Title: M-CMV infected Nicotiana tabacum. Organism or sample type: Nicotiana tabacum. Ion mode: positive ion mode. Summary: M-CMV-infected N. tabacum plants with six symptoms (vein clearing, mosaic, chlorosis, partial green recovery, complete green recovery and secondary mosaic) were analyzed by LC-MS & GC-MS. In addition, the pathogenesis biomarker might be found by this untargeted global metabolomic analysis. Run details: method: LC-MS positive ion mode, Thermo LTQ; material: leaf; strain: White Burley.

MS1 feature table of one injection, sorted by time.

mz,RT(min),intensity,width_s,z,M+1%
457.3,2.68,1.1e4,3,-,-
567.6,2.68,1.0e4,2,-,-
306.2,2.69,1.0e4,5,-,-
357.5,2.69,4.9e4,2,-,-
150.1,2.69,4.6e4,7,-,-
266.2,2.69,1.2e4,5,-,-
499.6,2.69,9.0e3,4,-,-
174.1,2.70,3.3e4,2,-,-
334.3,2.70,2.9e4,2,-,-
348.2,2.70,2.6e4,2,1,19
702.1,2.70,2.1e4,1,1,43
212.1,2.70,1.8e4,4,-,-
578.4,2.70,1.6e4,4,-,-
336.3,2.70,1.3e4,3,-,-
335.3,2.70,1.1e4,2,-,-
346.3,2.70,1.1e4,4,-,-
337.1,2.70,1.0e4,3,-,-
407.3,2.71,2.6e4,2,-,-
707.5,2.71,1.4e4,2,1,38
327.2,2.71,1.0e4,4,-,-
199.0,2.72,3.7e4,4,-,-
195.2,2.72,2.8e4,4,-,-
158.1,2.72,1.5e4,4,-,-
290.0,2.72,1.5e4,4,-,-
194.1,2.72,1.2e4,4,-,-
416.0,2.72,1.2e4,4,-,-
448.2,2.72,1.1e4,4,1,32
838.7,2.72,1.0e4,2,-,-
106.9,2.72,8.7e3,5,-,-
124.1,2.73,3.8e4,5,-,-
465.3,2.73,2.8e4,2,1,26
118.1,2.73,2.6e4,6,-,-
114.0,2.73,1.8e4,5,-,-
414.3,2.73,1.7e4,2,-,-
210.1,2.73,1.7e4,5,-,-
244.2,2.73,1.7e4,6,-,-
92.2,2.73,1.6e4,5,-,-
578.7,2.73,1.5e4,3,-,-
296.0,2.73,1.5e4,3,-,-
460.2,2.73,1.4e4,3,-,-
